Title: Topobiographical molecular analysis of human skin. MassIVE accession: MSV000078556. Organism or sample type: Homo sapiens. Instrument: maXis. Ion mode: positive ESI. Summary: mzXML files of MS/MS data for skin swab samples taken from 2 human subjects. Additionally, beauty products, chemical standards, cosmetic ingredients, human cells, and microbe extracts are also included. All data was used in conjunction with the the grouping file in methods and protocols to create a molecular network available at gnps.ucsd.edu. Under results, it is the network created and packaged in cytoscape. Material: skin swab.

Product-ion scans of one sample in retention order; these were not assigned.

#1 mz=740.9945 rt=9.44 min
# m/z	I(rel)
115.111	0.10
173.154	0.07
231.196	0.07
698.485	0.82
698.986	1.00
699.486	0.24
699.991	0.25
706.469	0.08
714.467	0.08
715.469	0.09
715.957	0.10
716.954	0.08
738.551	0.13
739.231	0.11

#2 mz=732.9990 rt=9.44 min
# m/z	I(rel)
231.195	0.09
295.271	0.08
309.276	0.09
685.509	0.08
698.485	1.00
698.987	0.59
699.484	0.53
699.992	0.17
712.975	0.14
721.028	0.08
729.545	0.15
730.040	0.18
730.543	0.10
732.995	0.10

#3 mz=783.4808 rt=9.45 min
# m/z	I(rel)
231.191	0.04
669.461	0.05
669.981	0.04
698.410	0.05
698.484	0.78
698.988	1.00
699.490	0.38
699.987	0.08
700.485	0.09
741.498	0.06
759.956	0.05
780.591	0.06
781.100	0.05
781.591	0.04

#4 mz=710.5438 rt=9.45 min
# m/z	I(rel)
115.111	0.05
117.090	0.05
173.152	0.07
685.022	0.03
706.468	0.05
706.976	0.16
707.473	0.13
707.546	0.95
707.975	0.06
708.048	1.00
708.472	0.03
708.550	0.40

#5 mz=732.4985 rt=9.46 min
# m/z	I(rel)
173.151	0.11
269.725	0.08
698.482	1.00
698.987	0.90
699.486	0.44
699.993	0.12
712.979	0.07
713.476	0.11
713.965	0.10
729.547	0.21
730.043	0.06
730.498	0.08
730.540	0.12
730.658	0.08

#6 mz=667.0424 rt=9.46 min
# m/z	I(rel)
115.111	0.09
117.090	0.07
173.152	0.14
231.195	0.10
233.175	0.06
298.743	0.05
655.997	0.33
656.499	0.24
656.996	0.15
657.500	0.05
658.477	0.12
664.508	1.00
665.013	0.99
665.512	0.42

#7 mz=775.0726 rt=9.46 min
# m/z	I(rel)
693.532	0.14
695.026	0.11
696.016	0.32
696.504	0.33
697.008	0.17
698.485	1.00
698.983	0.44
699.486	0.17
699.992	0.12
706.463	0.12
706.968	0.12
733.440	0.10
772.573	0.27
773.080	0.16

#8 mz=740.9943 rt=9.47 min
# m/z	I(rel)
173.152	0.06
683.441	0.05
698.488	1.00
698.986	0.53
699.490	0.26
699.984	0.07
700.498	0.07
714.470	0.07
714.972	0.05
715.458	0.05
715.960	0.08
716.964	0.05
717.443	0.06
739.070	0.07

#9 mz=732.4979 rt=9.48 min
# m/z	I(rel)
305.090	0.05
685.523	0.08
698.485	0.89
698.988	1.00
699.489	0.53
699.990	0.12
700.496	0.09
707.480	0.05
713.469	0.09
713.970	0.08
729.547	0.06
730.040	0.09
730.600	0.05
730.653	0.05

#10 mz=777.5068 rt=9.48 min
# m/z	I(rel)
693.520	0.07
694.030	0.09
694.535	0.06
696.010	0.38
696.510	0.23
697.017	0.09
698.487	1.00
698.990	0.68
699.487	0.36
699.991	0.25
774.096	0.07
775.049	0.12
775.491	0.05
775.559	0.07

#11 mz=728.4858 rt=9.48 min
# m/z	I(rel)
117.093	0.09
173.151	0.08
295.261	0.09
685.018	0.09
690.523	0.07
698.487	1.00
698.990	0.71
699.488	0.36
699.997	0.13
700.509	0.07
722.567	0.07
726.020	0.08
726.399	0.07
728.477	0.29

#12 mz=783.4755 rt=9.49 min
# m/z	I(rel)
698.485	1.00
698.585	0.04
698.987	0.62
699.490	0.45
699.992	0.14
700.493	0.09
704.000	0.04
706.473	0.08
706.979	0.04
709.507	0.04
715.445	0.04
779.474	0.04
780.571	0.05
781.090	0.05

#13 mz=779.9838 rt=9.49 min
# m/z	I(rel)
696.008	0.11
696.505	0.12
697.011	0.04
697.510	0.04
698.487	1.00
698.986	0.77
699.486	0.26
699.994	0.13
706.473	0.03
777.926	0.03
778.035	0.05
778.428	0.05

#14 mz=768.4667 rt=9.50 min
# m/z	I(rel)
101.061	0.07
157.119	0.08
175.127	0.10
291.217	0.09
385.808	0.07
696.004	0.09
698.487	1.00
698.988	0.67
699.488	0.47
699.993	0.11
721.477	0.07
744.932	0.07
744.976	0.07
766.483	0.11

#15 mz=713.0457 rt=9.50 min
# m/z	I(rel)
173.153	0.05
685.015	0.07
685.513	0.04
686.022	0.05
709.051	0.10
709.544	0.05
710.023	1.00
710.526	0.88
711.027	0.48
711.527	0.18

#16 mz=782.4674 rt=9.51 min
# m/z	I(rel)
697.013	0.05
697.910	0.04
698.487	1.00
698.666	0.05
698.988	0.91
699.491	0.36
699.988	0.20
779.931	0.03
780.588	0.04

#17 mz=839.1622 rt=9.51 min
# m/z	I(rel)
115.114	0.34
157.119	0.28
173.149	0.69
231.196	0.38
233.173	0.34
291.218	0.29
696.534	0.24
698.490	0.57
698.990	1.00
699.494	0.25
706.996	0.25
836.958	0.36
837.296	0.45
837.633	0.33

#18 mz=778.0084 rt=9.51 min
# m/z	I(rel)
173.153	0.04
693.532	0.05
694.033	0.07
696.011	0.18
696.511	0.16
697.010	0.10
698.487	1.00
698.988	0.99
699.491	0.35
699.990	0.05
774.979	0.09
775.056	0.12
775.561	0.09
776.059	0.08

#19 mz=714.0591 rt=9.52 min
# m/z	I(rel)
115.109	0.12
173.152	0.21
214.153	0.13
231.196	0.17
232.199	0.15
233.177	0.13
269.717	0.11
330.741	0.13
347.273	0.15
710.023	0.35
710.526	1.00
711.026	0.78
711.527	0.54
712.021	0.11

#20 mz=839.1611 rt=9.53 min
# m/z	I(rel)
115.111	0.77
117.092	0.34
173.153	1.00
175.130	0.38
233.169	0.44
291.214	0.47
697.971	0.38
698.482	0.74
698.994	0.76
699.492	0.60
836.627	0.57
836.960	0.72
837.272	0.73
837.605	0.45

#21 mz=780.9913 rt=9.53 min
# m/z	I(rel)
173.150	0.03
696.009	0.07
696.514	0.10
697.013	0.07
697.508	0.04
698.485	1.00
698.988	0.75
699.489	0.28
699.987	0.14
700.490	0.04
778.522	0.03

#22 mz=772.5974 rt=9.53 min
# m/z	I(rel)
157.121	0.27
694.021	0.20
696.000	0.33
696.506	0.27
697.019	0.13
698.483	1.00
698.986	0.61
699.493	0.37
699.987	0.13
707.475	0.12
768.942	0.17
769.446	0.12
770.039	0.17
770.471	0.22

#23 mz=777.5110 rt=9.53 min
# m/z	I(rel)
693.527	0.11
694.030	0.09
696.012	0.30
696.509	0.30
697.006	0.11
698.486	1.00
698.987	0.89
699.487	0.41
699.993	0.19
706.463	0.06
773.589	0.07
774.960	0.05
775.050	0.14
775.557	0.25

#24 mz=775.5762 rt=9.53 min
# m/z	I(rel)
693.525	0.17
694.036	0.12
694.538	0.13
696.009	0.34
696.508	0.33
697.011	0.18
698.485	1.00
698.986	0.53
699.490	0.38
707.477	0.10
772.577	0.40
773.081	0.55
773.579	0.25
774.076	0.10

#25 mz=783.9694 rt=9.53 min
# m/z	I(rel)
698.484	1.00
698.988	1.00
699.489	0.55
699.989	0.15
700.496	0.08
700.994	0.04
706.975	0.07
709.491	0.04
716.443	0.05
746.940	0.04
747.452	0.04
780.585	0.06
782.431	0.08
783.969	0.09

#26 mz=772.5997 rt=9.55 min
# m/z	I(rel)
117.090	0.19
157.121	0.28
215.170	0.19
233.173	0.24
694.027	0.25
696.006	0.26
698.489	0.96
698.989	1.00
699.493	0.44
740.980	0.21
768.954	0.32
769.954	0.19
770.457	0.17
770.545	0.17

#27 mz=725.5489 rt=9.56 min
# m/z	I(rel)
117.090	0.08
173.154	0.17
175.131	0.06
231.194	0.07
233.173	0.05
698.490	0.07
698.989	0.06
714.543	0.07
721.866	0.07
722.551	0.96
723.055	1.00
723.187	0.04
723.556	0.44
723.857	0.06

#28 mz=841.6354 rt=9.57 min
# m/z	I(rel)
115.111	0.08
117.090	0.07
157.124	0.04
173.152	0.17
175.133	0.04
231.195	0.07
233.174	0.07
698.486	0.10
698.986	0.04
838.634	0.62
838.943	0.05
839.139	1.00
839.278	0.05
839.638	0.40

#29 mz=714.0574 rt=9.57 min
# m/z	I(rel)
115.112	0.17
117.091	0.16
173.153	0.19
269.719	0.08
298.741	0.08
327.757	0.08
685.016	0.15
685.515	0.10
710.025	0.61
710.526	1.00
711.027	0.52
711.527	0.27
712.034	0.08
712.541	0.09

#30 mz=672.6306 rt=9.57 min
# m/z	I(rel)
115.076	0.23
115.112	0.44
117.090	0.61
173.120	0.27
173.153	0.71
175.132	0.46
231.196	0.38
232.189	0.24
233.174	0.58
281.247	1.00
283.261	0.96
291.218	0.34
349.259	0.23
669.967	0.30

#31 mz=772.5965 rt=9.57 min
# m/z	I(rel)
115.074	0.25
117.091	0.35
157.122	0.34
215.158	0.32
693.529	0.33
694.032	0.28
696.004	0.32
696.510	0.23
698.487	1.00
698.987	0.95
699.485	0.50
706.475	0.30
769.440	0.23
769.948	0.37

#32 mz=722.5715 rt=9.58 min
# m/z	I(rel)
115.075	0.18
115.111	0.58
117.090	0.44
173.153	1.00
174.157	0.26
175.132	0.24
231.194	0.37
233.174	0.27
714.038	0.41
714.539	0.41
715.044	0.23
719.885	0.29
720.213	0.52
720.552	0.41

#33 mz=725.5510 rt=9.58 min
# m/z	I(rel)
115.110	0.08
117.091	0.07
173.153	0.11
175.132	0.05
231.194	0.05
233.175	0.04
698.484	0.03
714.043	0.04
714.542	0.03
722.554	0.97
723.055	1.00
723.557	0.40

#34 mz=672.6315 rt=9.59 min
# m/z	I(rel)
117.091	0.38
173.154	0.31
175.133	0.33
231.197	0.16
233.174	0.47
281.247	1.00
282.251	0.24
283.262	0.44
289.234	0.12
291.216	0.12
298.738	0.13
655.595	0.24
669.468	0.19
669.966	0.18

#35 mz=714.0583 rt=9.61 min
# m/z	I(rel)
115.112	0.27
117.091	0.55
173.154	1.00
175.131	0.25
231.194	0.73
233.175	0.40
269.717	0.39
289.237	0.37
327.760	0.40
347.276	0.32
356.781	0.30
710.524	0.71
711.028	0.73
711.538	0.29

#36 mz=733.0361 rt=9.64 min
# m/z	I(rel)
115.112	0.33
116.116	0.15
117.091	0.29
173.153	0.44
231.196	0.19
698.482	0.16
728.512	0.25
729.011	1.00
729.514	0.60
730.012	0.34
730.066	0.27
730.509	0.26
730.576	0.12
731.048	0.14

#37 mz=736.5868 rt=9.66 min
# m/z	I(rel)
115.112	0.13
117.091	0.07
173.154	0.23
231.195	0.06
233.175	0.07
725.009	0.06
728.053	0.06
728.550	0.05
733.018	0.66
733.518	1.00
733.887	0.07
734.019	0.68
734.520	0.20
735.022	0.11

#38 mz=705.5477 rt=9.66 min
# m/z	I(rel)
115.112	0.40
117.090	0.24
173.153	1.00
174.159	0.21
175.133	0.39
231.196	0.62
233.174	0.25
291.216	0.28
702.177	0.46
702.518	0.60
702.849	0.50
703.187	0.35
703.840	0.23
703.993	0.23

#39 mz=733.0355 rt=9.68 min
# m/z	I(rel)
115.111	0.34
117.091	0.18
173.153	0.31
231.194	0.13
233.171	0.08
617.396	0.10
724.498	0.10
725.005	0.11
725.497	0.08
728.512	0.18
729.012	1.00
729.513	0.87
730.014	0.29
730.558	0.13

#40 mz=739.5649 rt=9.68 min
# m/z	I(rel)
115.110	0.06
117.090	0.03
173.153	0.08
233.174	0.04
735.495	0.10
735.996	0.19
736.499	0.19
736.569	0.97
736.997	0.09
737.071	1.00
737.571	0.41

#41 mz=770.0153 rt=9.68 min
# m/z	I(rel)
115.077	0.11
309.275	0.07
727.053	0.07
727.505	1.00
727.680	0.07
728.008	0.58
728.291	0.07
728.511	0.51
729.018	0.17
735.498	0.07
736.492	0.07
738.499	0.09
744.478	0.11
744.969	0.07

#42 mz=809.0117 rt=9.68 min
# m/z	I(rel)
117.091	0.06
175.136	0.04
283.265	0.09
284.265	0.04
725.029	0.28
725.537	0.21
726.030	0.20
727.507	1.00
728.010	0.72
728.507	0.44
729.013	0.11
729.524	0.09
805.077	0.04
806.707	0.07

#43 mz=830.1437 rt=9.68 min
# m/z	I(rel)
117.091	0.54
173.155	0.69
175.134	0.34
231.195	1.00
269.722	0.40
298.737	0.34
347.273	0.28
698.973	0.23
726.503	0.25
727.508	0.61
728.010	0.79
728.514	0.29
729.017	0.24
745.465	0.23

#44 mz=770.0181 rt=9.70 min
# m/z	I(rel)
173.156	0.06
179.071	0.04
257.049	0.05
727.506	1.00
728.009	0.63
728.513	0.29
729.014	0.13
729.509	0.08
735.484	0.08
744.474	0.05
745.482	0.05
745.979	0.04
766.970	0.05
767.543	0.06

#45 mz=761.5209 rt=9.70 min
# m/z	I(rel)
173.154	0.08
233.179	0.08
727.506	1.00
728.007	0.99
728.509	0.30
729.010	0.20
729.502	0.07
735.482	0.06
742.991	0.06
758.573	0.11
758.912	0.25
759.239	0.11
759.571	0.11
759.907	0.09

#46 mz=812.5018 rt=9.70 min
# m/z	I(rel)
166.126	0.04
233.171	0.05
727.508	0.89
728.008	1.00
728.508	0.51
728.760	0.05
729.013	0.14
729.504	0.04
735.490	0.08
770.491	0.07
809.130	0.05
809.597	0.05
810.116	0.06
810.619	0.04

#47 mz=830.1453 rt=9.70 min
# m/z	I(rel)
117.091	0.37
173.153	1.00
174.159	0.35
175.135	0.37
231.194	0.99
233.172	0.80
269.719	0.50
291.210	0.29
356.781	0.49
727.508	0.75
728.008	0.56
728.510	0.43
827.434	0.32
828.632	0.30

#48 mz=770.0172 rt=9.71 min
# m/z	I(rel)
117.093	0.06
397.723	0.05
715.131	0.05
727.506	0.93
728.009	1.00
728.509	0.43
729.013	0.12
735.490	0.11
743.494	0.05
744.004	0.05
745.474	0.11
746.498	0.07
768.056	0.05
768.459	0.07

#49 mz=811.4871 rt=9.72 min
# m/z	I(rel)
725.528	0.03
726.029	0.06
727.507	1.00
728.009	0.74
728.512	0.25
729.011	0.16
729.511	0.04
807.708	0.03
808.627	0.03

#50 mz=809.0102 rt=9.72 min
# m/z	I(rel)
283.260	0.05
723.058	0.05
725.027	0.16
725.529	0.20
726.029	0.09
726.534	0.04
727.506	1.00
728.007	0.63
728.508	0.42
729.012	0.14
729.512	0.06
770.000	0.04
806.707	0.03
807.463	0.03

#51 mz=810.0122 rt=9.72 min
# m/z	I(rel)
283.263	0.05
284.267	0.04
725.028	0.14
725.533	0.16
726.032	0.08
726.539	0.03
727.291	0.03
727.505	1.00
728.008	0.75
728.511	0.35
729.013	0.12
729.518	0.04
806.700	0.04
806.952	0.03

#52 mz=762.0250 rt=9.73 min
# m/z	I(rel)
173.156	0.07
175.133	0.05
727.507	1.00
728.008	0.66
728.513	0.20
729.010	0.10
729.517	0.06
736.503	0.05
742.493	0.08
758.583	0.08
758.911	0.18
759.249	0.09
759.583	0.11
760.231	0.09

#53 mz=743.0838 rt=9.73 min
# m/z	I(rel)
173.153	0.08
298.739	0.07
714.035	0.18
714.539	0.09
715.033	0.06
739.046	0.43
739.222	0.05
739.547	1.00
740.048	0.46
740.250	0.06
740.553	0.35
741.048	0.12
741.215	0.05
741.545	0.07

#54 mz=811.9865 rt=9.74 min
# m/z	I(rel)
117.091	0.03
727.507	1.00
728.011	0.85
728.512	0.34
729.012	0.09
729.518	0.05
809.127	0.03
809.609	0.03

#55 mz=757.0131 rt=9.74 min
# m/z	I(rel)
173.153	0.07
295.159	0.06
309.232	0.06
322.902	0.06
691.638	0.07
714.037	0.06
727.507	1.00
728.008	0.58
728.509	0.32
729.011	0.13
752.902	0.06
753.215	0.06
754.049	0.09
754.556	0.13

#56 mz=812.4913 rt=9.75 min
# m/z	I(rel)
115.111	0.03
175.132	0.05
589.936	0.04
727.508	1.00
728.007	0.89
728.508	0.53
729.015	0.15
729.515	0.04
735.486	0.05
735.985	0.06
770.494	0.04
809.616	0.04
810.110	0.03
812.480	0.09

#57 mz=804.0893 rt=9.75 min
# m/z	I(rel)
117.094	0.12
283.260	0.12
722.553	0.33
723.058	0.21
723.555	0.25
725.027	0.48
725.530	0.30
726.034	0.19
727.508	1.00
728.007	0.73
728.507	0.31
729.012	0.15
801.604	0.25
802.100	0.21

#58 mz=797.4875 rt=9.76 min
# m/z	I(rel)
117.090	0.15
231.196	0.10
233.177	0.06
282.195	0.06
382.951	0.06
727.507	1.00
728.008	0.76
728.512	0.43
729.006	0.22
729.521	0.07
758.112	0.06
793.575	0.09
795.471	0.06
795.584	0.09

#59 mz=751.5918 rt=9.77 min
# m/z	I(rel)
173.153	0.65
233.175	0.96
709.376	1.00
714.044	0.71
715.048	0.63
717.014	0.57
727.515	0.69
728.012	0.76
747.536	0.57
748.556	0.67
748.609	0.57
749.056	0.69
749.561	0.65
750.073	0.76

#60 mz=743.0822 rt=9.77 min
# m/z	I(rel)
173.153	0.11
175.132	0.07
231.191	0.09
714.037	0.17
714.541	0.12
715.030	0.09
739.046	0.44
739.548	1.00
740.048	0.90
740.554	0.48
740.908	0.07
741.048	0.24
741.227	0.10
741.559	0.19
